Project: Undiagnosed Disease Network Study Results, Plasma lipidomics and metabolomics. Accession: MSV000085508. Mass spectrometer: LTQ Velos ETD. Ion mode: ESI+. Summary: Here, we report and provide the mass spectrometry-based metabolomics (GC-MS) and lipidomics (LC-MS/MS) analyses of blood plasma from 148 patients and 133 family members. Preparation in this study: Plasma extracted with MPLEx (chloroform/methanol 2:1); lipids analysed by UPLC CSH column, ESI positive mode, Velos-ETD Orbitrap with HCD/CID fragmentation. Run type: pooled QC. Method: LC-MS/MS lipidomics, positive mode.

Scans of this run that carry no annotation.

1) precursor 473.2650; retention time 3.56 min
358.1568 | 178
371.1585 | 301
386.1448 | 184
388.0374 | 238
413.0922 | 242
415.0529 | 463
417.0273 | 315
419.3013 | 246
428.2151 | 338
429.0645 | 217
436.9862 | 359
438.2648 | 221
455.3260 | 999
456.2463 | 251

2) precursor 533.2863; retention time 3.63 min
324.9032 | 50
343.1819 | 44
429.0305 | 51
434.8499 | 46
443.1803 | 289
469.1485 | 839
473.1796 | 42
489.0572 | 91
497.3996 | 44
499.2600 | 41
501.1508 | 999
515.2591 | 291
516.3395 | 175
524.9921 | 109

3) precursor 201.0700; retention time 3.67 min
58.9641 | 271
137.0188 | 162
141.1512 | 476
142.0936 | 626
155.1472 | 599
159.0709 | 400
160.0454 | 999
171.0391 | 154
173.1307 | 183
177.8328 | 173
183.1224 | 753

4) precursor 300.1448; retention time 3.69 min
127.0790 | 190
163.1124 | 72
178.1131 | 47
195.0481 | 70
213.1798 | 44
240.8536 | 104
247.2639 | 113
252.1783 | 57
254.2834 | 75
258.0242 | 123
264.3173 | 106
268.2954 | 136
282.2827 | 671
283.1863 | 999

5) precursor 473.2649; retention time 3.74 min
325.2704 | 183
357.3923 | 187
363.4332 | 152
371.2216 | 227
375.1774 | 253
391.1095 | 282
413.0275 | 420
415.2862 | 495
417.3430 | 205
428.8824 | 293
437.2368 | 413
454.4825 | 204
455.3928 | 999
464.7398 | 175

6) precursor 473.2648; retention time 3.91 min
301.0276 | 86
310.2982 | 79
336.0683 | 92
371.2544 | 112
385.3180 | 89
387.9003 | 84
396.2900 | 113
413.1246 | 223
415.3490 | 341
417.2718 | 212
427.4657 | 85
437.2114 | 296
454.4752 | 122
455.2686 | 999

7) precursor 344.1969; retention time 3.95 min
102.0060 | 63
116.9281 | 54
144.1022 | 114
172.0010 | 76
183.1750 | 133
243.0074 | 70
262.8985 | 220
283.1901 | 92
284.1931 | 321
285.2070 | 999
325.9280 | 68
336.3263 | 79

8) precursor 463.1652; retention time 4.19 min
147.1171 | 36
177.0315 | 24
275.0085 | 265
351.0398 | 311
407.1022 | 999
463.1647 | 410

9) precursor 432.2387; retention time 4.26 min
238.0935 | 21
270.2286 | 24
378.3551 | 40
396.2012 | 564
397.2924 | 40
413.3413 | 23
414.2319 | 467
415.1474 | 999

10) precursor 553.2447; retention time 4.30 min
122.9754 | 63
152.8961 | 68
195.0420 | 284
230.2191 | 58
241.2778 | 62
242.9111 | 55
290.1988 | 55
327.2899 | 58
355.0408 | 59
369.1765 | 83
439.1280 | 496
495.1909 | 999
513.0682 | 51

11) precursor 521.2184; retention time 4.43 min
216.1008 | 73
256.1596 | 64
264.2228 | 117
265.1070 | 72
282.3167 | 57
284.7151 | 65
391.8161 | 492
395.0778 | 55
413.7195 | 510
461.0466 | 145
502.4167 | 889
503.3185 | 999
504.2613 | 394
512.5241 | 128

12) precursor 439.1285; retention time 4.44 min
164.9966 | 26
178.9154 | 28
194.9180 | 685
209.0471 | 25
282.9509 | 73
313.0291 | 999
382.9483 | 352
421.0528 | 21
439.1317 | 34

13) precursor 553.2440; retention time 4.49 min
90.9057 | 74
96.8728 | 59
113.1169 | 56
195.0418 | 185
277.7510 | 63
298.9246 | 71
356.2411 | 59
420.9174 | 72
439.1277 | 548
443.5058 | 75
479.9025 | 59
495.1913 | 999
541.2112 | 94

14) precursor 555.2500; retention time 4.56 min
457.0826 | 40
495.1288 | 374
496.1102 | 999
497.1091 | 579
537.3109 | 30
546.3597 | 23

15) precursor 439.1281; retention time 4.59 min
165.0321 | 48
194.9690 | 999
245.0320 | 29
259.0969 | 30
283.1958 | 39
297.1333 | 22
313.1010 | 777
383.0471 | 456
421.3586 | 24

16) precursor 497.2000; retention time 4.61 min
181.0262 | 173
195.0419 | 629
196.0454 | 277
197.0463 | 250
313.1197 | 132
314.1233 | 212
315.1264 | 175
369.1827 | 150
370.1864 | 333
371.1887 | 433
439.1267 | 97
440.1317 | 529
441.1342 | 999
497.1969 | 738

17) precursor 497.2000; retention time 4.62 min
194.9696 | 46
370.1236 | 74
371.1766 | 31
439.1271 | 232
440.0863 | 999
441.0459 | 650

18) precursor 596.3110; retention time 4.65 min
323.1581 | 98
452.7120 | 117
495.1260 | 999
503.2371 | 123
507.1987 | 78
509.1052 | 186
536.0970 | 120
537.2777 | 78
538.2908 | 129
551.4308 | 77
553.1381 | 87
577.4349 | 75
578.4173 | 365
579.3261 | 215

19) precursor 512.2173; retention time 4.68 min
104.1069 | 418
164.9299 | 79
184.0734 | 999
220.8384 | 37
353.7534 | 32
383.0628 | 38
392.4772 | 31
408.4598 | 30
494.3227 | 121

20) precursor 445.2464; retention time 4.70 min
314.9536 | 63
339.4034 | 59
341.0563 | 82
357.1423 | 109
360.1069 | 69
369.1454 | 91
385.0689 | 137
385.9214 | 82
387.1245 | 191
409.2709 | 278
426.3863 | 135
427.2409 | 964
428.3782 | 299
429.0774 | 999

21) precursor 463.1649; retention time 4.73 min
189.0116 | 32
245.0936 | 25
253.1820 | 38
275.0118 | 235
351.0165 | 114
407.0558 | 999
444.2893 | 33
445.3008 | 60

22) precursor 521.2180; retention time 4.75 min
264.2941 | 135
357.2384 | 96
423.1724 | 98
433.1108 | 88
447.1880 | 124
451.9594 | 105
461.1822 | 343
463.1896 | 239
485.3407 | 112
489.1863 | 146
502.3775 | 693
503.2732 | 999
504.2615 | 502
521.2232 | 75

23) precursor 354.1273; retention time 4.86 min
103.1086 | 427
175.0696 | 394
210.0420 | 176
231.2576 | 336
266.1806 | 135
267.1010 | 180
270.0020 | 209
294.3375 | 170
314.0603 | 143
321.3575 | 124
322.1574 | 246
335.2542 | 249
336.2021 | 999
337.1892 | 300

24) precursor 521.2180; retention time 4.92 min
111.9239 | 156
121.1021 | 228
127.1112 | 187
133.0858 | 329
134.8495 | 159
264.2681 | 999
265.2675 | 223
280.2645 | 257
282.2802 | 235
418.7691 | 224
465.0764 | 175
486.3437 | 195
502.4997 | 703
503.5013 | 369

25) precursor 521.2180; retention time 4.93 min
264.2226 | 293
265.3233 | 85
297.3071 | 73
299.1781 | 69
347.2648 | 219
422.3800 | 68
447.1470 | 87
457.2424 | 86
461.0943 | 112
463.0674 | 167
477.1422 | 71
502.4066 | 999
503.3721 | 960
504.2245 | 484

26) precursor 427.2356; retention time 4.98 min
129.0054 | 99
165.0198 | 106
269.0622 | 999
287.1787 | 214
315.1553 | 145
339.3244 | 155
340.2588 | 105
342.0389 | 145
366.9152 | 396
369.2265 | 454
385.0838 | 155
391.0878 | 284
409.1140 | 702
410.2649 | 404

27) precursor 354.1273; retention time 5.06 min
102.9236 | 643
123.0180 | 191
146.0062 | 168
228.0566 | 158
252.2524 | 181
266.1653 | 161
267.2900 | 331
270.1481 | 240
276.1366 | 169
294.2863 | 277
294.9411 | 279
336.1926 | 999
337.2582 | 637
345.7508 | 161

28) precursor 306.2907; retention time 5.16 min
164.9971 | 187
167.0561 | 195
174.2071 | 175
200.0868 | 238
207.2402 | 510
218.2731 | 291
220.9238 | 387
244.1310 | 336
246.2433 | 429
256.2758 | 189
273.9719 | 999
278.2982 | 319
288.3564 | 913
289.1824 | 639

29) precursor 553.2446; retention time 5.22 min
215.1563 | 34
327.2921 | 35
397.0016 | 31
455.3203 | 35
482.4312 | 34
493.1900 | 140
494.3620 | 49
495.1441 | 999
499.4909 | 36
523.0487 | 29
534.4576 | 196
535.4041 | 235
536.4681 | 33
546.9682 | 50

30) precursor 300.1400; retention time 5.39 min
59.0778 | 67
73.1071 | 68
179.1273 | 106
200.0187 | 236
224.8662 | 69
228.0911 | 173
240.0782 | 160
256.1796 | 69
258.1564 | 89
264.2252 | 156
265.2734 | 270
272.1794 | 132
282.2722 | 693
283.1801 | 999

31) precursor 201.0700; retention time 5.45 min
78.9869 | 83
83.0394 | 116
88.0959 | 999
115.0099 | 72
124.9708 | 39
127.0560 | 41
141.0176 | 43
141.9906 | 339
157.8550 | 128
159.0004 | 441
165.0276 | 71
169.0960 | 190
183.1698 | 193

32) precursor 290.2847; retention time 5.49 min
169.0269 | 153
185.0368 | 67
194.2297 | 40
227.0986 | 119
230.1471 | 53
234.2939 | 48
243.9545 | 35
248.2149 | 51
255.0879 | 75
258.0230 | 55
259.1656 | 41
262.2754 | 55
273.1330 | 999
281.1820 | 110

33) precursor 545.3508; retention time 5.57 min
183.9608 | 231
278.3448 | 88
283.0463 | 90
341.0894 | 126
384.9532 | 130
414.9724 | 149
485.1605 | 729
487.0953 | 311
499.1133 | 99
507.2910 | 228
509.2088 | 249
513.4601 | 91
527.2353 | 999
528.3724 | 230

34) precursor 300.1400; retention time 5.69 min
109.1463 | 113
170.1508 | 120
200.1414 | 107
204.9926 | 101
212.1041 | 94
225.1013 | 107
229.1306 | 121
234.1928 | 102
240.2179 | 120
241.0741 | 122
254.2381 | 265
258.1399 | 186
282.2848 | 999
283.1247 | 807

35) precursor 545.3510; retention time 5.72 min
184.0626 | 303
403.3481 | 127
444.6842 | 352
458.1339 | 137
485.0882 | 373
486.0874 | 309
487.0420 | 288
490.2819 | 152
502.0110 | 227
509.0367 | 124
526.1851 | 390
527.2264 | 999
528.0727 | 217
536.4533 | 188

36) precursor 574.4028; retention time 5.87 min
431.1165 | 476
451.4435 | 135
452.3618 | 373
455.2061 | 149
487.2719 | 999
498.1089 | 129
515.2609 | 200
516.2142 | 189
520.0240 | 132
539.3047 | 174
542.3085 | 203
555.4469 | 267
556.3550 | 776
557.2924 | 900

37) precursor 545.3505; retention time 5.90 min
219.1623 | 69
355.1496 | 72
387.0757 | 102
460.0190 | 130
483.1769 | 175
485.1485 | 478
487.0598 | 128
492.0361 | 73
496.1853 | 71
509.3359 | 69
510.3134 | 85
514.8666 | 79
526.4227 | 999
527.3110 | 558

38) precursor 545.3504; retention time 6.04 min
183.9704 | 167
325.4035 | 110
355.2256 | 147
465.4026 | 124
469.1551 | 107
484.2542 | 125
485.2085 | 242
486.3860 | 264
487.3562 | 205
491.1655 | 102
501.3563 | 147
513.0667 | 118
526.2761 | 999
527.4169 | 750

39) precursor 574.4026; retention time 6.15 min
93.9778 | 35
133.0859 | 66
143.1546 | 33
272.0943 | 44
348.4227 | 38
375.1722 | 999
377.1965 | 77
383.8753 | 44
431.2347 | 715
487.2968 | 222

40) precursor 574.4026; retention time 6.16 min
408.6590 | 42
431.2278 | 364
481.2217 | 168
487.2904 | 999
498.3495 | 43
515.5500 | 82
516.3521 | 76
539.2867 | 51
541.1872 | 43
542.4513 | 47
555.5452 | 131
556.2929 | 183
557.3742 | 129
565.2128 | 98

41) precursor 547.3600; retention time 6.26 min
336.2340 | 36
406.2806 | 44
444.1041 | 34
459.3481 | 53
473.2226 | 46
475.1928 | 32
487.0370 | 177
488.2098 | 53
490.2651 | 48
511.3553 | 67
529.2643 | 727
530.2440 | 999
538.1171 | 130
538.9129 | 43

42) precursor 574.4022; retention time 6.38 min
385.2768 | 98
403.3012 | 96
431.1764 | 299
487.2706 | 521
513.3255 | 137
515.0651 | 318
516.2451 | 514
529.3427 | 107
538.3741 | 101
542.2855 | 111
555.4326 | 233
556.4122 | 691
557.3417 | 344
565.4841 | 999

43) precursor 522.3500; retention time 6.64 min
104.1069 | 56
184.0735 | 999
185.0771 | 390
186.0779 | 267
504.3391 | 29

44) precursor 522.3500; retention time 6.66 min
184.0053 | 978
185.0116 | 448
186.0163 | 249
485.3506 | 26
502.3491 | 46
503.3311 | 279
504.2959 | 999

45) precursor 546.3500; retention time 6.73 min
104.1069 | 419
105.1102 | 114
184.0735 | 999
185.0771 | 348
186.0779 | 184
527.3324 | 35
528.3356 | 72
546.3459 | 147

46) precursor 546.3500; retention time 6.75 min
183.9983 | 324
184.9951 | 97
185.9758 | 27
526.4111 | 27
527.2893 | 999
528.2421 | 555
529.2767 | 97

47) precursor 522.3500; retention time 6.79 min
104.1069 | 417
105.1102 | 133
124.9998 | 26
184.0736 | 999
185.0772 | 348
186.0779 | 241
503.3333 | 27
504.3356 | 113
522.3459 | 235

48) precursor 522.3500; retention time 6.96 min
104.1069 | 436
105.1101 | 141
106.1107 | 24
184.0735 | 999
185.0771 | 376
186.0778 | 254
461.2043 | 35
504.3357 | 108
522.3459 | 257

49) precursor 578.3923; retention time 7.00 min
520.3375 | 999
542.5364 | 22
558.8152 | 27
559.5822 | 139
560.3957 | 138
561.3954 | 59
569.4548 | 25

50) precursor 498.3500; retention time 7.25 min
104.1068 | 38
184.0737 | 999
185.0774 | 401
186.0780 | 326
480.3366 | 26
498.3467 | 32

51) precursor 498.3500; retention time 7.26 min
184.0030 | 999
184.9867 | 392
186.0002 | 229
478.2954 | 48
479.2688 | 462
480.2615 | 939

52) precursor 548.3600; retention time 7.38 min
184.0049 | 144
185.0489 | 92
185.9383 | 30
487.2398 | 64
528.4536 | 42
529.3388 | 126
530.3397 | 999
531.3489 | 82

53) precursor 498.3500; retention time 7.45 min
104.1069 | 392
105.1102 | 111
184.0736 | 999
185.0772 | 335
186.0779 | 200
479.3329 | 50
480.3349 | 76
498.3462 | 166

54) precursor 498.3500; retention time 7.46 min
104.0568 | 70
105.0450 | 26
184.0035 | 278
184.9872 | 90
479.2856 | 999
480.2215 | 216

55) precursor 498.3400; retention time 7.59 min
104.1069 | 402
105.1101 | 124
184.0735 | 999
185.0771 | 354
186.0778 | 210
315.2802 | 20
479.3322 | 28
480.3355 | 66
498.3458 | 131

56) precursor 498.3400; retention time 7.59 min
104.0366 | 98
105.0666 | 34
184.0554 | 352
185.0485 | 117
186.0409 | 49
478.3716 | 42
479.3379 | 999
480.3236 | 706

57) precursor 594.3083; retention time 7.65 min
184.0297 | 49
240.1282 | 21
431.0764 | 57
475.0621 | 123
478.2159 | 151
534.1431 | 999
535.1623 | 233
558.4342 | 20
575.4073 | 62
576.3922 | 97

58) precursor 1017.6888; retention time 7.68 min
104.1070 | 514
125.0001 | 26
184.0736 | 999
185.0774 | 20
258.1105 | 29
478.3299 | 84
496.3407 | 477
497.3435 | 53
504.3455 | 83
522.3563 | 460
523.3590 | 57

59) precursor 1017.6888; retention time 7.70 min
478.2862 | 142
496.2915 | 947
504.2952 | 174
510.2722 | 58
522.2930 | 999
536.3875 | 64
599.3510 | 255
625.3811 | 280
958.5672 | 21

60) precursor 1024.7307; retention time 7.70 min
104.1070 | 588
125.0000 | 23
184.0736 | 999
258.1105 | 33
478.3300 | 102
496.3406 | 636
511.3894 | 103
529.3995 | 663

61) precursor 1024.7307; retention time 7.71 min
478.2628 | 157
496.2723 | 865
510.2886 | 55
511.3385 | 159
528.4381 | 31
529.3498 | 999
543.3188 | 69
599.3669 | 237
632.4350 | 256

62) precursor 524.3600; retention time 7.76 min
184.0085 | 335
184.9883 | 130
186.0081 | 63
504.3932 | 49
505.3139 | 591
506.3107 | 999

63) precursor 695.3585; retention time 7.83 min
184.1697 | 550
280.9597 | 559
495.1673 | 342
525.3814 | 387
545.4260 | 579
591.2428 | 424
592.1920 | 551
634.4708 | 354
637.3802 | 999
638.3222 | 769
656.5424 | 581
658.7293 | 507
677.5233 | 721
686.8615 | 797

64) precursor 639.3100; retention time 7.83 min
337.0244 | 27
338.0273 | 24
339.0301 | 24
393.0869 | 41
394.0898 | 77
395.0923 | 66
470.1217 | 22
471.1261 | 29
526.1839 | 136
527.1870 | 280
582.2465 | 218
583.2498 | 999
639.3128 | 159

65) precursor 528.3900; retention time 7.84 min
104.1069 | 540
184.0735 | 999
258.1104 | 30
345.3274 | 28
510.3831 | 148
528.3939 | 511

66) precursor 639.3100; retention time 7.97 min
337.0240 | 24
338.0280 | 26
339.0290 | 20
393.0871 | 45
394.0897 | 77
395.0919 | 69
471.1238 | 24
526.1841 | 135
527.1872 | 273
582.2461 | 214
583.2499 | 999
639.3120 | 153

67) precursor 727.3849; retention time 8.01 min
283.1100 | 24
313.1213 | 57
369.1825 | 365
557.2061 | 196
558.2164 | 21
613.2692 | 790
614.2740 | 133
669.3315 | 999
670.3353 | 219
727.3887 | 55

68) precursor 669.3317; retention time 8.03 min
181.0268 | 207
245.0947 | 88
283.1107 | 133
313.1212 | 323
314.1247 | 40
369.1837 | 999
370.1873 | 164
383.1996 | 36
501.1457 | 38
557.2089 | 506
558.2114 | 116
613.2717 | 852
614.2748 | 241
669.3341 | 396

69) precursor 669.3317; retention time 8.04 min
369.1920 | 144
557.2146 | 153
613.3323 | 999

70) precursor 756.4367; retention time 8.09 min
181.0264 | 33
283.1099 | 35
313.1201 | 99
369.1827 | 463
557.2075 | 259
613.2697 | 939
614.2776 | 35
669.3319 | 999
670.3397 | 46

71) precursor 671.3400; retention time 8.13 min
181.0264 | 250
283.1101 | 109
313.1205 | 251
314.1240 | 240
369.1831 | 665
370.1867 | 931
371.1891 | 356
557.2081 | 140
558.2105 | 566
559.2130 | 354
613.2687 | 110
614.2732 | 999
615.2766 | 814
671.3394 | 479

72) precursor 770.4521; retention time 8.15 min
669.3226 | 999
670.4391 | 62
671.3952 | 33
752.5569 | 22

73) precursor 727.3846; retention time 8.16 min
103.9860 | 32
313.1238 | 50
318.3305 | 34
358.0217 | 42
369.1823 | 276
431.8249 | 35
435.2865 | 32
448.5287 | 37
557.2073 | 151
613.2704 | 767
669.3313 | 999
727.3854 | 79

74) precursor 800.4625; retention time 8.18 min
520.3640 | 316
538.0753 | 156
613.0222 | 147
669.2863 | 530
670.3746 | 999
671.2049 | 383
715.3404 | 227
739.5314 | 151
740.4182 | 197
741.6835 | 448
742.5760 | 188
782.5457 | 412
783.4481 | 184
791.0790 | 342

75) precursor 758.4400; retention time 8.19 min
90.1181 | 93
184.0732 | 216
314.1195 | 99
369.1834 | 216
370.1859 | 326
371.1906 | 240
558.2054 | 192
559.2079 | 213
613.2653 | 95
614.2713 | 548
615.2760 | 999
670.3353 | 314
671.3392 | 990
673.3650 | 110

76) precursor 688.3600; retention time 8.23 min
184.1027 | 62
397.2556 | 40
415.1933 | 48
483.3495 | 37
503.2994 | 71
625.0682 | 40
628.4441 | 25
629.3405 | 41
653.5359 | 62
671.2627 | 999
671.9272 | 21
679.2706 | 21
679.9294 | 21

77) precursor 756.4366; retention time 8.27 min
181.0264 | 36
245.0947 | 21
283.1089 | 33
313.1202 | 106
369.1827 | 504
557.2077 | 261
613.2696 | 999
669.3318 | 988

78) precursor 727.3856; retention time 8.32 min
96.1019 | 42
111.0722 | 46
164.9517 | 50
186.8371 | 46
198.1287 | 43
254.9312 | 45
340.3671 | 50
369.1811 | 310
557.2038 | 157
582.8129 | 54
613.2681 | 768
669.3315 | 999
700.7413 | 46

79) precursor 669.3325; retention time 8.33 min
181.0262 | 164
189.0312 | 24
227.0472 | 30
245.0939 | 73
283.1096 | 110
313.1201 | 274
339.1722 | 32
353.1881 | 25
369.1827 | 999
383.1984 | 30
501.1443 | 37
557.2072 | 536
613.2695 | 963
669.3316 | 469

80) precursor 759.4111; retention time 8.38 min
184.0736 | 31
189.0310 | 43
241.0624 | 110
245.0937 | 179
301.1567 | 24
371.1989 | 43
401.2086 | 999
701.3590 | 135

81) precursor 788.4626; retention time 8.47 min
189.0312 | 53
241.0627 | 115
245.0939 | 199
301.1564 | 28
371.1979 | 34
401.2088 | 999
402.2123 | 33
701.3586 | 98

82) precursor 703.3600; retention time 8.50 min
101.0597 | 22
189.0313 | 205
190.0349 | 64
241.0628 | 263
242.0663 | 148
243.0678 | 26
245.0940 | 458
246.0973 | 247
247.0996 | 46
301.1565 | 29
302.1602 | 22
401.2091 | 672
402.2127 | 999
403.2151 | 344

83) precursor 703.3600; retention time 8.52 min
188.9964 | 29
241.0372 | 30
245.0769 | 40
246.0758 | 20
371.2032 | 23
372.2234 | 26
401.2812 | 748
402.1886 | 999
403.1601 | 211
646.2866 | 73
647.2590 | 22

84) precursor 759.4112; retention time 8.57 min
189.0314 | 31
241.0625 | 94
245.0941 | 167
371.2008 | 38
401.2090 | 999
701.3591 | 153

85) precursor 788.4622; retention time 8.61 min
184.0734 | 39
189.0314 | 50
241.0627 | 111
245.0939 | 185
301.1567 | 32
371.1985 | 39
401.2089 | 999
701.3580 | 100

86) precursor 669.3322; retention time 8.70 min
181.0263 | 181
189.0315 | 29
227.0473 | 30
245.0941 | 82
283.1099 | 124
313.1203 | 312
339.1727 | 32
353.1884 | 27
369.1828 | 999
383.1986 | 37
501.1448 | 40
557.2074 | 559
613.2699 | 957
669.3321 | 455

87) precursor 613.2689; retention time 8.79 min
181.0263 | 74
189.0314 | 51
227.0473 | 52
239.0471 | 24
245.0941 | 87
257.0578 | 26
283.1099 | 129
297.1256 | 28
313.1203 | 999
327.1361 | 27
369.1830 | 309
501.1444 | 86
557.2075 | 816
613.2699 | 385

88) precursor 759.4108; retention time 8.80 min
127.0154 | 58
184.0735 | 470
227.0683 | 205
241.0624 | 99
245.0938 | 165
301.1554 | 32
363.1728 | 61
371.1978 | 36
401.2088 | 999
419.2371 | 42
575.3510 | 190
616.2755 | 37
691.3181 | 29
701.3555 | 202

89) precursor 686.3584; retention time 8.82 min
255.1457 | 99
265.1104 | 50
413.1903 | 49
431.0557 | 59
459.2234 | 50
569.3486 | 50
571.3041 | 79
601.2192 | 82
628.3375 | 117
647.8271 | 108
651.3304 | 65
667.8090 | 103
668.4252 | 235
669.4124 | 999

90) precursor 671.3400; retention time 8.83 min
181.0262 | 224
283.1095 | 100
313.1201 | 243
314.1237 | 204
369.1827 | 629
370.1863 | 880
371.1889 | 301
557.2075 | 135
558.2100 | 536
559.2125 | 317
613.2675 | 119
614.2725 | 999
615.2761 | 700
671.3375 | 411

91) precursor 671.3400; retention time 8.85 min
369.1666 | 47
370.1581 | 65
557.1919 | 20
558.1811 | 65
559.2000 | 38
613.3483 | 139
614.2822 | 999
615.1807 | 558
